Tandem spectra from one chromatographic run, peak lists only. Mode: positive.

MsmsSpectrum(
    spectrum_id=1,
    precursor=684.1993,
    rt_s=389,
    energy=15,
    ions=[(147.064, 24), (207.031, 38), (221.084, 45), (266.996, 15), (267.004, 10), (281.050, 27), (324.986, 17), (341.016, 100), (342.019, 35), (343.017, 23), (355.068, 32), (429.087, 60), (430.088, 12), (431.085, 13)]
)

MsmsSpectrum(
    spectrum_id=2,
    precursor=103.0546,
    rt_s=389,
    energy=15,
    ions=[(101.850, 100)]
)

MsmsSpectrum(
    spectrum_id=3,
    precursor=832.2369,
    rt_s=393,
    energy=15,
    ions=[(147.067, 20), (207.031, 12), (221.084, 34), (222.084, 10), (266.999, 30), (281.050, 60), (341.016, 14), (342.013, 7), (355.069, 100), (356.068, 26), (357.064, 12), (415.033, 9), (429.086, 14), (832.247, 7)]
)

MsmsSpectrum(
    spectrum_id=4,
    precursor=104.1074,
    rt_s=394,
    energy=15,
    ions=[(103.055, 10), (104.107, 100)]
)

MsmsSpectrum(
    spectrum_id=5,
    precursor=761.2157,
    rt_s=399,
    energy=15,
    ions=[(147.065, 35), (184.072, 31), (207.034, 42), (221.087, 29), (281.047, 51), (281.054, 74), (282.051, 100), (283.049, 56), (342.017, 52), (343.009, 29), (343.017, 55), (357.067, 38), (431.084, 48), (761.210, 33)]
)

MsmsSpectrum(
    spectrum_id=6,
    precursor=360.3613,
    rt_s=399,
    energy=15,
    ions=[(109.090, 36), (159.065, 24), (171.136, 36), (240.272, 41), (254.944, 30), (268.300, 100), (269.302, 54), (293.350, 24), (298.917, 32), (324.990, 24), (326.982, 30), (326.994, 28), (353.803, 27), (360.357, 51)]
)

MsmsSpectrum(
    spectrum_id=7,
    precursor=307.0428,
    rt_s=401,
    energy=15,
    ions=[(122.074, 100), (130.063, 52), (144.048, 39), (155.118, 39), (166.090, 39), (166.125, 87), (178.966, 38), (180.137, 43), (221.039, 46), (223.787, 40), (251.965, 49), (254.163, 46), (262.179, 66), (291.208, 49)]
)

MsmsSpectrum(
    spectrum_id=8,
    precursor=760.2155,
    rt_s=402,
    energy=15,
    ions=[(208.031, 16), (221.085, 38), (222.084, 21), (281.052, 100), (282.051, 43), (283.048, 40), (341.014, 45), (342.019, 40), (343.015, 26), (356.067, 24), (417.033, 17), (429.090, 14), (430.088, 19), (504.105, 20)]
)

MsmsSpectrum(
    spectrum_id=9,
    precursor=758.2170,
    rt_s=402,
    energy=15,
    ions=[(147.066, 29), (207.032, 23), (221.085, 28), (222.084, 9), (266.998, 10), (281.051, 100), (282.051, 22), (283.048, 14), (326.964, 12), (341.017, 58), (342.019, 17), (355.069, 17), (429.086, 15), (758.221, 14)]
)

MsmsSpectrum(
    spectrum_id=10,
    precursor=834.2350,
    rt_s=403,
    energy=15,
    ions=[(207.030, 28), (221.085, 61), (266.998, 68), (281.050, 89), (282.052, 43), (283.047, 46), (316.663, 20), (326.961, 23), (341.020, 31), (355.067, 83), (355.075, 23), (356.068, 100), (357.061, 33), (357.073, 30)]
)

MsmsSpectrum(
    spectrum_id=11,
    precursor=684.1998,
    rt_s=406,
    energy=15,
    ions=[(147.067, 16), (207.034, 29), (221.084, 36), (267.001, 39), (281.049, 29), (282.051, 13), (341.017, 100), (342.018, 37), (355.064, 12), (355.071, 18), (400.978, 14), (429.085, 52), (430.091, 18), (431.083, 21)]
)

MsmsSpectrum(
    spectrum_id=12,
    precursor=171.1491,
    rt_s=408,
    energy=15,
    ions=[(106.067, 49), (109.075, 26), (115.055, 100), (116.035, 27), (116.058, 29), (124.075, 51), (124.078, 91), (127.056, 40), (130.066, 69), (130.099, 29), (143.072, 38)]
)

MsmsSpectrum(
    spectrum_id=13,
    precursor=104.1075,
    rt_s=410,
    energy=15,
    ions=[(100.521, 4), (101.365, 4), (102.188, 17), (104.107, 100)]
)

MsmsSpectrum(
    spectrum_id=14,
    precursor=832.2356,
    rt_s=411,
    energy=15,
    ions=[(147.067, 26), (184.072, 14), (184.077, 13), (207.035, 13), (221.083, 64), (266.999, 37), (281.050, 72), (282.050, 12), (341.013, 17), (355.069, 100), (356.071, 25), (357.058, 12), (503.109, 18), (832.238, 23)]
)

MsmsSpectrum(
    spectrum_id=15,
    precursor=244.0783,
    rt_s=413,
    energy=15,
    ions=[(111.081, 64), (112.866, 58), (116.869, 50), (119.941, 58), (123.846, 70), (132.040, 53), (157.090, 50), (162.136, 100), (201.845, 43), (203.891, 71), (209.998, 59), (210.098, 48), (239.018, 59), (240.845, 56)]
)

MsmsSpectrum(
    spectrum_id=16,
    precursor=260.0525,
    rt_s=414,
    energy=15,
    ions=[(104.107, 80), (107.074, 100), (121.085, 53), (141.049, 64), (158.094, 41), (165.135, 64), (171.036, 42), (175.070, 40), (189.878, 67), (216.120, 62), (219.122, 47), (221.083, 67), (232.144, 47), (246.173, 100)]
)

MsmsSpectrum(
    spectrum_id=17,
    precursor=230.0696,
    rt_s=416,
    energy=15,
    ions=[(135.090, 69), (140.038, 80), (140.053, 93), (144.083, 90), (156.173, 67), (158.083, 97), (173.055, 47), (216.149, 77), (218.110, 100)]
)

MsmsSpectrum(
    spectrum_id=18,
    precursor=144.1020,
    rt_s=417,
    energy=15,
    ions=[(101.051, 6), (108.025, 4), (109.041, 4), (114.839, 5), (118.103, 13), (122.861, 7), (126.998, 12), (130.955, 6), (131.048, 6), (141.845, 5), (144.100, 100)]
)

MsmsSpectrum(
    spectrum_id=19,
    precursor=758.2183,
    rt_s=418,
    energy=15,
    ions=[(147.066, 17), (184.074, 26), (207.030, 15), (221.083, 29), (281.050, 100), (282.049, 26), (283.045, 10), (326.962, 21), (341.016, 26), (342.013, 11), (355.067, 10), (415.035, 19), (503.102, 13), (758.214, 13)]
)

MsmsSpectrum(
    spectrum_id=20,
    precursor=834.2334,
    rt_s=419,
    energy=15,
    ions=[(221.081, 58), (221.086, 35), (281.051, 49), (282.049, 35), (282.056, 22), (283.051, 44), (341.019, 35), (343.014, 26), (355.070, 94), (356.067, 100), (357.063, 50), (357.070, 61), (503.101, 28), (834.223, 44)]
)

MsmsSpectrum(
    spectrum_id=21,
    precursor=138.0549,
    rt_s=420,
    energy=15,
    ions=[(119.035, 100), (123.094, 88)]
)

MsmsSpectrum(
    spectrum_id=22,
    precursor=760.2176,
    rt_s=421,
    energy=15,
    ions=[(147.065, 56), (221.081, 26), (281.048, 100), (281.057, 35), (282.053, 43), (341.018, 50), (343.014, 43), (415.039, 30), (416.039, 31), (419.100, 26), (431.095, 30), (556.476, 33), (693.080, 29), (760.223, 32)]
)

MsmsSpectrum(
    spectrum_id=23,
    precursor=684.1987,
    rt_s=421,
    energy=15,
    ions=[(147.066, 16), (207.032, 17), (221.084, 39), (281.048, 27), (324.989, 18), (326.980, 14), (341.016, 100), (342.017, 26), (343.015, 26), (355.063, 17), (355.070, 30), (429.086, 51), (430.091, 14), (431.082, 19)]
)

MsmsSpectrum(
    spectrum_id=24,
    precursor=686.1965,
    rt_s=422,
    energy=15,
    ions=[(207.033, 38), (221.083, 81), (268.000, 39), (281.054, 62), (341.019, 100), (342.019, 81), (343.017, 99), (355.067, 61), (355.075, 43), (356.067, 55), (357.067, 55), (431.082, 32), (432.072, 35), (432.087, 46)]
)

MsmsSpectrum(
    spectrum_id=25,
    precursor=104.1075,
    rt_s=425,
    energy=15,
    ions=[(101.298, 2), (104.107, 100)]
)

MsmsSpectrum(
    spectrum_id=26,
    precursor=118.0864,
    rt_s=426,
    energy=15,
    ions=[(118.086, 100), (118.237, 4)]
)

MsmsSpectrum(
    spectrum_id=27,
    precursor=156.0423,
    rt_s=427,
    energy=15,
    ions=[(104.106, 52), (105.114, 100), (141.074, 70)]
)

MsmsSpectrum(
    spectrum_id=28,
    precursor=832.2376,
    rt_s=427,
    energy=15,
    ions=[(147.067, 14), (207.034, 22), (221.083, 29), (266.994, 17), (267.001, 45), (281.048, 53), (281.054, 19), (326.966, 12), (341.018, 18), (355.069, 100), (356.064, 14), (356.071, 14), (357.063, 17), (429.090, 16)]
)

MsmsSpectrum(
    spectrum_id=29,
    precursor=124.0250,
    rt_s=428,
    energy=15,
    ions=[(104.106, 100)]
)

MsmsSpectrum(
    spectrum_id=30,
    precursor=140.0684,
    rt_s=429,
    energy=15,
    ions=[(100.094, 21), (102.913, 16), (111.086, 21), (114.151, 25), (115.107, 15), (117.084, 21), (118.850, 16), (120.954, 100), (132.926, 43), (134.109, 37), (135.924, 13)]
)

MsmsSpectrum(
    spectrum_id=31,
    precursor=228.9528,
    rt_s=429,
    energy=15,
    ions=[(112.926, 90), (122.029, 34), (125.046, 41), (131.138, 39), (139.089, 100), (143.039, 73), (160.016, 63), (188.137, 63), (189.026, 76), (209.768, 51), (221.184, 56)]
)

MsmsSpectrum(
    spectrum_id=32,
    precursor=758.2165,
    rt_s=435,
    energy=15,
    ions=[(147.065, 21), (184.072, 25), (207.031, 23), (221.082, 20), (281.050, 100), (282.051, 23), (326.964, 20), (341.017, 56), (342.021, 19), (355.067, 15), (415.026, 15), (417.036, 16), (429.087, 16), (758.209, 18)]
)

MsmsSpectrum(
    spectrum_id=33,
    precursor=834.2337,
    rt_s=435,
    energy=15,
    ions=[(148.064, 29), (221.087, 30), (221.190, 28), (222.085, 31), (224.084, 42), (266.995, 31), (267.998, 30), (281.051, 100), (283.045, 28), (355.069, 75), (356.067, 63), (415.036, 48), (430.085, 41), (834.236, 28)]
)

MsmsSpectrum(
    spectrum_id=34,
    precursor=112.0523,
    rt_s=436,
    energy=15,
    ions=[(106.744, 100)]
)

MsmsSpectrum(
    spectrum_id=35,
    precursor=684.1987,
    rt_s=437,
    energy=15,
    ions=[(147.066, 21), (207.032, 43), (221.082, 29), (266.998, 31), (267.999, 13), (341.017, 100), (342.018, 28), (355.070, 24), (356.070, 15), (400.984, 15), (429.087, 48), (430.088, 30), (527.530, 15), (619.241, 15)]
)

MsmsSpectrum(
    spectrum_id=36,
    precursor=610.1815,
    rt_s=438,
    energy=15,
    ions=[(118.087, 24), (267.001, 43), (269.000, 44), (311.261, 18), (355.070, 100), (357.075, 26), (381.963, 17), (400.985, 61), (401.972, 25), (401.986, 35), (444.306, 15), (464.300, 44), (526.105, 14), (603.201, 20)]
)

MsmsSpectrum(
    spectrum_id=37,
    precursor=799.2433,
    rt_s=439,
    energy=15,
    ions=[(118.088, 73), (133.087, 58), (225.972, 100), (302.962, 53), (392.180, 60), (438.920, 77), (511.312, 53), (512.021, 63), (553.529, 100), (644.092, 60), (644.392, 84), (666.511, 52), (684.317, 63), (788.544, 79)]
)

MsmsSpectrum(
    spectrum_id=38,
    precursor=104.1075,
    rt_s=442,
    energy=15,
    ions=[(104.107, 100)]
)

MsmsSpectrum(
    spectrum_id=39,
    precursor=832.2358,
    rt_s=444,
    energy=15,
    ions=[(147.066, 22), (207.033, 16), (221.085, 37), (266.998, 21), (281.050, 53), (282.050, 26), (326.969, 8), (341.019, 33), (355.069, 100), (356.068, 38), (357.068, 12), (415.044, 10), (416.041, 8), (832.231, 18)]
)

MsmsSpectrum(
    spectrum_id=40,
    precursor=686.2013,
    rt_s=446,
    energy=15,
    ions=[(147.067, 32), (148.071, 30), (223.082, 27), (266.995, 28), (268.001, 26), (281.054, 29), (326.981, 37), (341.016, 100), (342.016, 60), (343.015, 84), (355.061, 31), (357.071, 27), (430.084, 31), (686.195, 34)]
)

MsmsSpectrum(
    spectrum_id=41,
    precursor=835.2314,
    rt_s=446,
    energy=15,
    ions=[(221.081, 64), (221.088, 67), (222.083, 36), (223.080, 71), (281.045, 71), (281.054, 72), (283.041, 33), (283.051, 74), (340.138, 32), (342.021, 38), (355.070, 100), (356.074, 55), (520.163, 33), (835.223, 36)]
)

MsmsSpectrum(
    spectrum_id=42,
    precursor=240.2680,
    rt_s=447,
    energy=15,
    ions=[(114.150, 52), (123.071, 67), (133.055, 100), (137.048, 74), (149.049, 39), (162.092, 54), (165.072, 44), (166.073, 96), (168.090, 92), (180.087, 48), (183.100, 74), (187.122, 44), (192.965, 39), (207.031, 83)]
)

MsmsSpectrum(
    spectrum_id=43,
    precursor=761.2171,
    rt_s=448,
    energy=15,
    ions=[(268.998, 36), (281.045, 94), (281.052, 100), (282.053, 77), (283.046, 38), (328.959, 36), (341.014, 36), (342.012, 33), (342.020, 36), (343.014, 74), (344.021, 31), (357.069, 43), (432.087, 33), (505.101, 63)]
)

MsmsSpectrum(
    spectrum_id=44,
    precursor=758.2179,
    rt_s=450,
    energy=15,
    ions=[(147.066, 17), (207.036, 20), (265.020, 9), (267.000, 20), (281.051, 100), (282.052, 26), (299.061, 9), (326.965, 17), (341.017, 55), (342.019, 12), (355.068, 17), (415.036, 13), (429.082, 16), (429.092, 12)]
)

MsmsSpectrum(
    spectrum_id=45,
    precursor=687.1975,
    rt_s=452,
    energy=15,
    ions=[(207.030, 35), (207.038, 19), (223.214, 21), (341.015, 20), (341.025, 21), (342.015, 74), (343.013, 100), (344.016, 63), (355.071, 30), (357.071, 21), (429.093, 16), (430.092, 25), (431.087, 34), (434.077, 21)]
)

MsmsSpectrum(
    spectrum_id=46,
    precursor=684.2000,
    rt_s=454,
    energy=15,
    ions=[(147.065, 15), (207.033, 33), (221.084, 59), (225.044, 15), (266.998, 26), (281.050, 27), (282.049, 14), (341.017, 100), (342.018, 30), (343.010, 17), (355.068, 50), (429.086, 41), (430.087, 21), (431.087, 18)]
)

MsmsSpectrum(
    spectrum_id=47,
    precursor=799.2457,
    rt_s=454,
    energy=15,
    ions=[(314.279, 69), (372.331, 90), (434.778, 84), (435.115, 63), (455.846, 57), (590.394, 75), (603.772, 97), (662.072, 72), (704.433, 63), (734.450, 84), (771.548, 65), (778.915, 74), (785.161, 100), (792.741, 90)]
)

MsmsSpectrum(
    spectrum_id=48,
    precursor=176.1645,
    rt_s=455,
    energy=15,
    ions=[(103.955, 37), (116.047, 100), (117.058, 30), (120.978, 38), (120.983, 79), (134.097, 25), (135.093, 47), (148.109, 40), (152.072, 29), (163.095, 27), (176.167, 42)]
)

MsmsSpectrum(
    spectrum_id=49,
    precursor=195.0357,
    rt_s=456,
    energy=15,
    ions=[(107.050, 35), (116.968, 100), (122.059, 30), (123.958, 27), (126.049, 30), (135.044, 62), (138.955, 22), (151.119, 30), (179.150, 56)]
)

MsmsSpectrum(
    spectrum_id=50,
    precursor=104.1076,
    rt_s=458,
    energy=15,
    ions=[(103.109, 32), (104.108, 100), (104.421, 54)]
)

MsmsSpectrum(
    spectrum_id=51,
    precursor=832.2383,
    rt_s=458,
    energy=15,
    ions=[(147.065, 19), (221.084, 24), (266.998, 24), (281.048, 45), (281.055, 23), (282.052, 28), (341.018, 38), (355.069, 100), (356.068, 27), (356.082, 11), (357.068, 37), (415.034, 11), (429.084, 9), (832.227, 14)]
)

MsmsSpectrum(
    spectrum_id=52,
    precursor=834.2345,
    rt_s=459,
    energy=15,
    ions=[(221.085, 45), (222.081, 41), (223.083, 27), (266.997, 28), (281.050, 100), (327.960, 27), (341.022, 32), (344.016, 29), (355.060, 26), (355.067, 78), (356.057, 25), (356.071, 77), (357.072, 42), (834.246, 31)]
)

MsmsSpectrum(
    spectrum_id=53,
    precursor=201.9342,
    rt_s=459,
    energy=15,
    ions=[(133.088, 29), (143.045, 45), (144.049, 71), (146.977, 41), (161.083, 63), (163.971, 100), (173.081, 39), (189.088, 61), (190.146, 57), (197.913, 67)]
)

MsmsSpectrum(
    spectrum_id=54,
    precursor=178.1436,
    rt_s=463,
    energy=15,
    ions=[(105.070, 29), (117.071, 84), (120.982, 100), (122.074, 26), (125.105, 81), (133.049, 66), (136.023, 52), (136.086, 50), (149.078, 35), (163.098, 37), (165.078, 77), (165.140, 40), (166.148, 73), (176.106, 47)]
)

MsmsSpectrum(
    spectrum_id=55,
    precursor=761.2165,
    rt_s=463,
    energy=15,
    ions=[(147.066, 21), (209.031, 25), (221.083, 32), (268.995, 19), (281.050, 100), (282.052, 73), (283.048, 45), (283.055, 19), (341.013, 18), (343.014, 19), (343.021, 19), (430.091, 26), (506.105, 18), (761.217, 40)]
)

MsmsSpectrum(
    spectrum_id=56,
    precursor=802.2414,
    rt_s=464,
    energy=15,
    ions=[(201.932, 100), (268.301, 33), (312.850, 29), (313.102, 27), (400.876, 27), (523.837, 44), (570.868, 27), (572.702, 28), (589.767, 29), (601.882, 28), (620.789, 28), (623.237, 72), (718.817, 39), (785.595, 29)]
)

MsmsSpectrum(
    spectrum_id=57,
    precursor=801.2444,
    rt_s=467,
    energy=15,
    ions=[(178.875, 77), (201.932, 100), (203.933, 52), (314.800, 54), (316.979, 57), (420.809, 57), (423.264, 72), (424.780, 42), (529.230, 59), (634.306, 45), (665.419, 72), (774.808, 59), (778.378, 61), (787.918, 59)]
)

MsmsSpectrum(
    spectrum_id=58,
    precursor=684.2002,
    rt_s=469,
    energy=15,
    ions=[(147.066, 19), (207.034, 26), (208.031, 14), (221.083, 45), (267.000, 25), (267.998, 14), (281.053, 20), (282.052, 15), (341.017, 100), (342.017, 40), (355.070, 46), (356.066, 12), (400.980, 10), (429.089, 81)]
)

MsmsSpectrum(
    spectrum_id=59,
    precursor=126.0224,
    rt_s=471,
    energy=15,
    ions=[(126.128, 100)]
)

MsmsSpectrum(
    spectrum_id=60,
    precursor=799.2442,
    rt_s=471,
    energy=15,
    ions=[(281.052, 69), (305.102, 61), (316.729, 86), (400.872, 67), (551.162, 59), (588.711, 73), (599.391, 69), (651.663, 57), (662.996, 98), (688.902, 76), (723.320, 73), (734.808, 55), (764.280, 69), (772.577, 100)]
)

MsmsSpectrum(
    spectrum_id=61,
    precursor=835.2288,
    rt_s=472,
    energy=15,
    ions=[(147.067, 38), (221.085, 53), (268.997, 40), (281.047, 56), (281.055, 62), (283.048, 46), (341.014, 46), (343.013, 51), (355.067, 100), (356.071, 51), (357.066, 91), (358.066, 48), (631.090, 47), (835.235, 32)]
)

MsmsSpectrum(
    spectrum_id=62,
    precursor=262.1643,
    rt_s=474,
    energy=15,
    ions=[(113.030, 10), (122.071, 100), (123.076, 5), (126.037, 7), (129.080, 4), (144.048, 53), (163.970, 3)]
)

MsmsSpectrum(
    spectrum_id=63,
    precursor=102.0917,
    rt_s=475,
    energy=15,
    ions=[(102.091, 100)]
)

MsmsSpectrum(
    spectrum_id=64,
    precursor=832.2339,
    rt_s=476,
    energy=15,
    ions=[(207.033, 26), (221.085, 74), (266.997, 51), (281.050, 100), (282.052, 33), (326.963, 10), (341.015, 38), (355.068, 92), (356.069, 45), (357.063, 17), (357.071, 13), (401.983, 12), (429.089, 26), (832.229, 19)]
)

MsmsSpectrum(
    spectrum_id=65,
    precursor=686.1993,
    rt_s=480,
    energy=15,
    ions=[(207.031, 44), (207.038, 54), (221.084, 89), (283.049, 42), (341.014, 70), (341.022, 100), (342.016, 88), (343.008, 37), (355.067, 61), (356.065, 45), (429.081, 52), (430.090, 85), (431.075, 58), (431.087, 38)]
)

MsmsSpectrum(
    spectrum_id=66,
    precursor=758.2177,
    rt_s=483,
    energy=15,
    ions=[(147.064, 26), (149.045, 18), (207.032, 36), (221.083, 53), (267.000, 19), (281.050, 100), (282.050, 35), (283.048, 18), (326.966, 29), (341.017, 71), (355.069, 37), (415.037, 28), (429.083, 27), (503.104, 18)]
)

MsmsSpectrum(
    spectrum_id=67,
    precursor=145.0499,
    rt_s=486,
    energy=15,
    ions=[(107.876, 25), (110.947, 49), (112.023, 55), (113.029, 100), (113.035, 54), (119.049, 43), (126.034, 44), (126.039, 39)]
)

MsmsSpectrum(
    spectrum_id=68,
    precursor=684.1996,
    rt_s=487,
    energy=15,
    ions=[(147.065, 18), (207.031, 37), (221.084, 35), (266.995, 23), (281.052, 14), (282.053, 19), (341.018, 100), (342.010, 17), (342.020, 35), (343.012, 18), (355.069, 24), (429.086, 55), (430.090, 19), (684.197, 21)]
)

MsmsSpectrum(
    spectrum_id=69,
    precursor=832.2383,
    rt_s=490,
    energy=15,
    ions=[(147.065, 17), (207.033, 19), (221.084, 56), (222.087, 15), (266.998, 36), (281.051, 81), (282.051, 20), (326.965, 14), (341.016, 21), (355.070, 100), (356.068, 25), (357.070, 15), (429.087, 19), (832.231, 21)]
)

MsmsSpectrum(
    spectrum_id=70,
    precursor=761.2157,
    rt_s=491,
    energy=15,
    ions=[(147.065, 71), (149.046, 31), (201.932, 42), (207.033, 45), (221.086, 56), (223.085, 28), (281.044, 35), (281.053, 88), (282.050, 48), (283.048, 100), (328.958, 49), (343.016, 51), (344.011, 48), (432.086, 27)]
)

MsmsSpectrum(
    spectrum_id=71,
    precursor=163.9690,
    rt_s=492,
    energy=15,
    ions=[(101.010, 25), (108.016, 42), (109.067, 35), (110.072, 24), (118.085, 100), (120.054, 33), (122.094, 22), (124.023, 39), (124.050, 36), (148.039, 22), (148.866, 54), (150.036, 83)]
)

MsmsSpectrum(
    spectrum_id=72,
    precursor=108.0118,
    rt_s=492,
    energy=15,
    ions=[(107.059, 100)]
)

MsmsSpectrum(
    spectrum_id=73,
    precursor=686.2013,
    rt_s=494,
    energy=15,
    ions=[(149.047, 29), (207.035, 71), (221.087, 54), (222.088, 31), (223.083, 46), (225.042, 32), (267.005, 26), (341.017, 100), (342.020, 94), (343.015, 93), (344.015, 27), (357.074, 33), (430.087, 78), (431.086, 31)]
)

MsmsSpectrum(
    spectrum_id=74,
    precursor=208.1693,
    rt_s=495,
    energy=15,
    ions=[(109.099, 46), (162.090, 27), (163.096, 12), (176.107, 27), (176.111, 8), (177.112, 16), (178.121, 51), (179.124, 13), (192.138, 98), (193.132, 9), (193.140, 17), (193.148, 30), (194.140, 10), (208.168, 100)]
)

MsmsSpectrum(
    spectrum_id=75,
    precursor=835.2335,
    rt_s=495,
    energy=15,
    ions=[(147.065, 24), (207.035, 36), (221.083, 43), (267.001, 25), (281.051, 91), (282.051, 51), (283.048, 77), (284.047, 32), (342.017, 28), (355.068, 100), (355.074, 38), (356.068, 58), (357.060, 42), (357.068, 80)]
)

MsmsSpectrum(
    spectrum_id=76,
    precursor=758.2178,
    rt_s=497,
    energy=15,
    ions=[(147.066, 22), (207.032, 18), (221.083, 17), (221.089, 9), (281.051, 100), (282.053, 17), (283.050, 9), (326.962, 8), (341.019, 62), (343.017, 8), (355.072, 19), (415.034, 17), (429.089, 22), (430.091, 11)]
)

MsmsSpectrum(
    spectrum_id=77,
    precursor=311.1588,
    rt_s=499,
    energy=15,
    ions=[(107.061, 16), (125.048, 100), (129.068, 12), (130.085, 25), (131.052, 10), (140.071, 83), (151.123, 15), (166.087, 22), (166.119, 10), (166.124, 18), (180.098, 12), (180.104, 11), (224.127, 18), (311.158, 90)]
)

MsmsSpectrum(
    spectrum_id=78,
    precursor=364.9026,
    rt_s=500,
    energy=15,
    ions=[(136.075, 34), (148.122, 25), (176.876, 35), (187.078, 100), (189.995, 23), (200.063, 26), (203.094, 28), (205.134, 29), (254.959, 30), (286.149, 40), (294.933, 33), (327.961, 68), (349.171, 33), (349.251, 24)]
)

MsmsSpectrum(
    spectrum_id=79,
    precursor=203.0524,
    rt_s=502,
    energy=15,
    ions=[(143.064, 72), (149.057, 64), (160.087, 67), (161.123, 89), (164.039, 61), (184.972, 42), (188.082, 100), (188.123, 46), (191.148, 67), (192.134, 58), (194.781, 89)]
)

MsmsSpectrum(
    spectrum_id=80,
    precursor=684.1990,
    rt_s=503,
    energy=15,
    ions=[(147.065, 17), (207.031, 31), (221.083, 50), (266.999, 45), (281.051, 32), (341.017, 100), (342.019, 22), (343.014, 27), (355.069, 56), (356.067, 18), (400.979, 27), (429.088, 56), (430.086, 24), (431.087, 19)]
)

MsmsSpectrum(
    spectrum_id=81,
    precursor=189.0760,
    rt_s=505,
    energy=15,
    ions=[(104.854, 86), (108.150, 78), (119.060, 73), (123.947, 73), (129.905, 51), (133.013, 62), (133.055, 89), (134.920, 48), (146.852, 95), (148.111, 100), (149.048, 95), (159.092, 43), (165.195, 100), (176.108, 92)]
)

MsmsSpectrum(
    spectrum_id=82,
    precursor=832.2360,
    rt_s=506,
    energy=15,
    ions=[(147.066, 11), (207.031, 14), (221.084, 44), (222.087, 12), (266.999, 36), (281.049, 73), (282.052, 25), (341.017, 38), (355.069, 100), (356.064, 13), (356.072, 14), (429.089, 16), (503.101, 10), (832.228, 21)]
)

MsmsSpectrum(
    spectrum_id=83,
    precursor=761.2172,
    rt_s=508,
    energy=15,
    ions=[(221.084, 32), (222.084, 26), (281.049, 100), (281.058, 28), (282.053, 51), (283.047, 98), (285.046, 25), (302.061, 23), (327.968, 28), (341.019, 25), (342.012, 24), (343.016, 81), (345.020, 20), (357.063, 23)]
)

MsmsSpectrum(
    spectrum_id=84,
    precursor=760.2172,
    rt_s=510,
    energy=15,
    ions=[(147.064, 29), (149.047, 16), (207.033, 20), (221.085, 30), (281.050, 100), (282.050, 60), (283.048, 28), (341.017, 58), (342.016, 35), (343.012, 24), (416.039, 15), (417.035, 21), (429.090, 37), (760.218, 30)]
)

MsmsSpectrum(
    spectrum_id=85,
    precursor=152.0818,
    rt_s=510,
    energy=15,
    ions=[(108.020, 37), (110.037, 95), (114.088, 35), (126.091, 53), (136.016, 100), (136.076, 100)]
)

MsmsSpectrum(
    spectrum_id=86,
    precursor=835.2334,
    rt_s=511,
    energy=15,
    ions=[(147.067, 37), (221.084, 47), (222.084, 60), (266.998, 57), (267.995, 43), (268.992, 38), (281.048, 85), (281.055, 48), (282.052, 81), (283.042, 77), (343.014, 69), (355.074, 100), (356.069, 36), (357.068, 97)]
)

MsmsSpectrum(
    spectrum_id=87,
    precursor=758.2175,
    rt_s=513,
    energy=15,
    ions=[(147.066, 31), (207.031, 18), (221.084, 41), (266.998, 20), (281.051, 100), (282.051, 32), (283.048, 25), (326.962, 22), (341.018, 48), (342.020, 15), (355.071, 26), (415.035, 17), (429.088, 15), (503.104, 17)]
)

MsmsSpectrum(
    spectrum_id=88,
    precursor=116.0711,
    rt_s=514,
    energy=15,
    ions=[(112.797, 100)]
)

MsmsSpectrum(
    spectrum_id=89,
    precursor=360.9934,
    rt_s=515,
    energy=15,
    ions=[(111.075, 79), (209.134, 62), (215.940, 37), (217.104, 76), (246.124, 33), (252.185, 33), (254.284, 45), (268.301, 79), (278.338, 51), (283.048, 41), (326.987, 49), (329.198, 45), (329.973, 84), (360.993, 100)]
)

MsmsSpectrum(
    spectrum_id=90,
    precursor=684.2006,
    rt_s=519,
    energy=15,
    ions=[(147.066, 32), (207.030, 22), (207.034, 23), (221.084, 42), (266.997, 36), (281.050, 30), (324.987, 23), (341.018, 100), (342.020, 46), (355.069, 35), (356.071, 15), (429.086, 55), (430.088, 14), (431.085, 17)]
)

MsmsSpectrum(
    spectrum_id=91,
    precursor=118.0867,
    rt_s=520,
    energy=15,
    ions=[(118.083, 71), (118.089, 100)]
)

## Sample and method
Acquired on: Waters SYNAPT G2-S
